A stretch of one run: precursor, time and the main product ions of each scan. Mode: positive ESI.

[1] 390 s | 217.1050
90.948, 71;
117.979, 77;
135.926, 68;
148.121, 61;
151.941, 93;
153.937, 61;
171.068, 87;
175.128, 77;
192.962, 39;
217.105, 999

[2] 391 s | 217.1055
133.935, 104;
135.067, 75;
135.930, 75;
151.927, 104;
153.936, 93;
168.025, 104;
179.981, 97;
210.921, 111;
217.105, 999

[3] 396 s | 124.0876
93.979, 84;
99.946, 51;
116.957, 98;
116.971, 66;
124.088, 999

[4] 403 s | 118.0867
85.948, 67;
94.942, 48;
118.088, 999

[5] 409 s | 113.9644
90.002, 364;
107.013, 353;
108.010, 999;
109.015, 270;
110.018, 364;
110.072, 482;
111.015, 564

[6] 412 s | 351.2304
94.074, 48;
95.083, 27;
114.952, 52;
137.134, 50;
157.016, 55;
162.905, 52;
191.041, 36;
195.060, 59;
195.132, 55;
203.180, 71;
205.088, 100;
207.124, 50;
217.939, 32;
221.152, 52;
230.143, 118;
261.128, 73;
267.795, 52;
299.790, 48;
310.014, 34;
312.128, 55;
331.298, 61;
349.110, 61;
349.169, 118;
351.232, 999

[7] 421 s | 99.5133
78.998, 148;
87.005, 999;
92.948, 200;
96.012, 187;
96.966, 77;
96.998, 213

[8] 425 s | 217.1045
133.933, 251;
137.921, 161;
151.935, 105;
158.083, 80;
174.954, 241;
192.961, 70;
211.962, 80;
217.106, 999

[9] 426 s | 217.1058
130.997, 70;
132.952, 64;
136.951, 58;
153.936, 53;
167.024, 67;
167.974, 58;
174.962, 167;
191.972, 72;
194.984, 139;
207.129, 156;
217.106, 999

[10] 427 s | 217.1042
119.005, 120;
125.030, 103;
128.061, 94;
133.925, 147;
217.105, 999

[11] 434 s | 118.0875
116.973, 188;
117.069, 104;
117.961, 168;
118.087, 999

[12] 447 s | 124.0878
80.052, 178;
124.084, 999

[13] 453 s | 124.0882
123.055, 999;
123.094, 126;
123.961, 59;
124.057, 223;
124.087, 881

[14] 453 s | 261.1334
86.098, 98;
115.074, 108;
141.064, 122;
167.020, 103;
174.099, 117;
177.010, 117;
185.937, 155;
203.978, 94;
206.865, 98;
220.082, 84;
234.891, 75;
238.874, 103;
244.098, 80;
261.131, 999

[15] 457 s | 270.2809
80.942, 98;
135.006, 98;
136.066, 56;
172.069, 59;
192.141, 95;
204.871, 59;
214.219, 98;
227.942, 103;
229.016, 53;
229.216, 77;
270.282, 999

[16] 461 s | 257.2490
89.057, 120;
95.085, 58;
102.059, 147;
132.957, 138;
140.067, 98;
154.077, 129;
154.932, 156;
178.871, 112;
193.989, 71;
214.951, 49;
217.068, 89;
226.896, 170;
228.887, 107;
239.150, 272;
245.977, 138;
257.251, 999

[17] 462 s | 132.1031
86.098, 362;
97.010, 134;
100.013, 219;
111.023, 91;
121.970, 104;
122.960, 94;
132.103, 999

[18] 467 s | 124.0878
80.050, 102;
85.062, 98;
92.113, 67;
124.086, 999

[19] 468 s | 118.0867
78.000, 55;
118.087, 999

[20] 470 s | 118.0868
76.934, 200;
118.087, 999

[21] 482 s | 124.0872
83.059, 71;
115.966, 58;
124.089, 999

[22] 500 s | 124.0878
78.037, 90;
124.087, 999

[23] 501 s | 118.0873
94.945, 79;
118.088, 999

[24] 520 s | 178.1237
104.049, 82;
119.045, 151;
153.940, 73;
155.931, 94;
178.125, 999

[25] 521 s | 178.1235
103.041, 77;
119.052, 178;
153.038, 50;
178.125, 999

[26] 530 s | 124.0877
81.052, 44;
97.078, 94;
124.089, 999

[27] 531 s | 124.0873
114.957, 70;
115.964, 47;
124.089, 999

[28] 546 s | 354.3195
77.004, 165;
83.087, 262;
103.058, 135;
103.077, 97;
119.058, 144;
134.056, 114;
145.102, 135;
148.083, 85;
175.096, 76;
184.987, 51;
193.145, 106;
230.132, 207;
232.124, 110;
263.913, 68;
284.806, 51;
285.787, 51;
295.250, 76;
313.288, 178;
315.884, 76;
331.305, 449;
332.309, 89;
333.931, 140;
349.313, 195;
350.321, 80;
352.171, 68;
354.323, 999

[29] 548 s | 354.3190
75.028, 147;
99.064, 115;
108.095, 179;
118.072, 115;
132.090, 101;
139.080, 133;
196.070, 160;
203.094, 133;
225.043, 105;
230.132, 101;
242.852, 73;
244.954, 50;
257.030, 50;
262.230, 119;
309.067, 119;
313.288, 206;
314.295, 225;
331.305, 999;
332.307, 275;
352.181, 101;
354.319, 806

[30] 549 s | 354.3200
75.028, 87;
97.099, 87;
114.068, 127;
131.085, 37;
135.082, 57;
139.114, 137;
147.016, 80;
213.049, 97;
217.197, 74;
238.957, 74;
250.811, 90;
260.214, 63;
267.256, 63;
309.906, 80;
313.126, 77;
313.290, 114;
315.287, 60;
320.905, 60;
330.873, 53;
331.305, 999;
332.300, 97;
333.008, 110;
333.316, 50;
333.822, 63;
350.311, 63;
351.842, 77;
352.277, 63;
354.320, 992

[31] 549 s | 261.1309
196.012, 861;
197.968, 964;
200.872, 999;
204.986, 482;
210.875, 896;
235.754, 861;
236.966, 551

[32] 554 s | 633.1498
226.037, 115;
227.044, 71;
228.025, 71;
269.973, 91;
272.930, 71;
275.822, 91;
287.003, 141;
297.083, 73;
300.064, 91;
324.987, 68;
326.776, 76;
356.086, 82;
357.067, 153;
371.105, 173;
372.102, 68;
373.127, 73;
375.096, 79;
392.723, 73;
419.722, 82;
447.118, 68;
447.675, 79;
449.110, 123;
478.342, 76;
589.855, 73;
591.564, 73;
598.749, 73;
631.404, 82;
633.144, 999

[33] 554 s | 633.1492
130.162, 53;
198.880, 39;
210.987, 35;
223.065, 169;
224.066, 80;
225.064, 63;
226.063, 50;
249.981, 38;
267.999, 51;
282.052, 38;
299.061, 69;
300.051, 35;
301.059, 63;
333.098, 55;
350.903, 36;
355.072, 59;
356.073, 116;
356.966, 46;
357.065, 50;
358.070, 53;
359.032, 53;
371.097, 46;
372.098, 132;
373.101, 104;
572.656, 36;
612.679, 36;
629.824, 35;
633.146, 999

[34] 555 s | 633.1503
115.128, 31;
146.017, 22;
147.075, 21;
225.063, 34;
227.042, 37;
255.073, 29;
265.030, 24;
269.997, 22;
285.013, 33;
289.008, 24;
291.038, 34;
300.757, 28;
300.821, 23;
301.059, 26;
331.007, 33;
355.065, 59;
356.075, 34;
357.065, 72;
370.346, 25;
371.097, 28;
372.096, 27;
373.096, 145;
374.105, 40;
446.720, 22;
447.120, 54;
491.371, 25;
631.241, 22;
633.152, 999

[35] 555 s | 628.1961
115.075, 73;
123.081, 71;
145.027, 71;
149.045, 88;
223.068, 412;
224.066, 93;
225.044, 95;
225.062, 112;
240.091, 68;
266.996, 78;
268.984, 68;
281.054, 239;
285.009, 210;
299.064, 490;
300.063, 122;
355.068, 400;
356.067, 197;
357.069, 210;
359.030, 171;
371.101, 999;
372.103, 224;
373.095, 222;
389.121, 90;
429.096, 151;
445.130, 136;
448.123, 127;
625.297, 85;
625.348, 76

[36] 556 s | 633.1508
101.075, 39;
223.065, 45;
224.061, 55;
226.044, 42;
227.035, 32;
228.067, 31;
232.010, 35;
244.084, 31;
285.011, 46;
299.090, 51;
301.086, 37;
355.077, 60;
357.073, 82;
358.062, 44;
359.029, 54;
370.249, 42;
371.106, 62;
372.107, 56;
373.099, 84;
374.099, 96;
445.120, 44;
447.118, 46;
473.055, 32;
521.893, 35;
585.364, 36;
614.836, 36;
623.106, 37;
633.150, 999

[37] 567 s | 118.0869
116.972, 98;
117.069, 58;
117.960, 298;
118.087, 999

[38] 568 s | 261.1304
82.945, 109;
219.097, 50;
228.893, 105;
231.082, 180;
235.896, 130;
240.943, 76;
253.921, 71;
261.128, 999

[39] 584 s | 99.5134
88.005, 941;
90.487, 327;
97.009, 999;
98.008, 538

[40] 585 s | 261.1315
80.949, 76;
112.071, 114;
131.004, 97;
134.995, 68;
189.092, 89;
219.141, 119;
219.873, 93;
233.899, 80;
251.905, 85;
261.129, 999

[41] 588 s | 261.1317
160.104, 223;
183.092, 312;
192.872, 152;
198.896, 303;
200.117, 268;
208.067, 170;
216.124, 187;
219.991, 178;
220.106, 268;
241.895, 161;
259.098, 170;
261.128, 999

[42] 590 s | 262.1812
135.001, 323;
203.230, 105;
243.882, 257;
262.179, 999

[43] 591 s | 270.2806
148.087, 80;
155.075, 180;
185.869, 135;
270.283, 999

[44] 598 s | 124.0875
80.049, 34;
83.059, 42;
99.953, 35;
115.963, 25;
116.976, 34;
124.088, 999

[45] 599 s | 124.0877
83.061, 37;
115.964, 47;
124.088, 999

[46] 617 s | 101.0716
89.004, 66;
101.071, 999

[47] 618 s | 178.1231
91.055, 157;
119.053, 111;
135.926, 111;
137.104, 60;
138.104, 77;
178.124, 999

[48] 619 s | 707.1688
184.075, 128;
223.067, 49;
224.068, 74;
225.061, 112;
233.167, 53;
284.820, 70;
299.061, 155;
300.062, 49;
301.059, 63;
355.073, 150;
356.060, 81;
357.071, 96;
361.033, 81;
365.092, 57;
371.104, 86;
372.072, 58;
372.109, 105;
373.103, 88;
374.085, 47;
420.672, 58;
430.094, 65;
432.101, 63;
446.130, 92;
447.113, 70;
448.115, 53;
576.633, 46;
622.992, 49;
707.169, 999

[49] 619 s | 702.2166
223.063, 472;
224.067, 223;
225.043, 527;
226.042, 121;
281.050, 301;
285.010, 350;
287.010, 128;
297.085, 393;
299.010, 124;
299.063, 888;
300.062, 183;
339.052, 128;
355.069, 999;
356.067, 472;
357.073, 311;
359.034, 573;
360.027, 216;
371.099, 718;
372.107, 554;
429.089, 622;
430.077, 216;
445.125, 347;
446.122, 272;
447.121, 177;
698.430, 170;
698.968, 249;
699.452, 272;
699.966, 147

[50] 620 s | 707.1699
87.047, 39;
160.116, 50;
184.075, 59;
191.011, 40;
203.125, 34;
224.064, 63;
225.047, 62;
265.032, 41;
267.006, 40;
299.070, 77;
300.064, 40;
304.061, 38;
305.723, 39;
355.072, 79;
355.995, 52;
356.065, 87;
357.061, 84;
359.026, 59;
371.104, 88;
372.103, 69;
373.101, 106;
374.095, 43;
431.081, 44;
446.129, 77;
447.124, 40;
448.149, 60;
705.226, 52;
707.170, 999

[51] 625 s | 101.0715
98.006, 102;
101.071, 999

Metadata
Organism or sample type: Mus musculus
Instrument: maXis
Preparation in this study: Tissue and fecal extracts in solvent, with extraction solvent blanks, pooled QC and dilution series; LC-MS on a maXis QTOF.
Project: CalTech murine model autism study
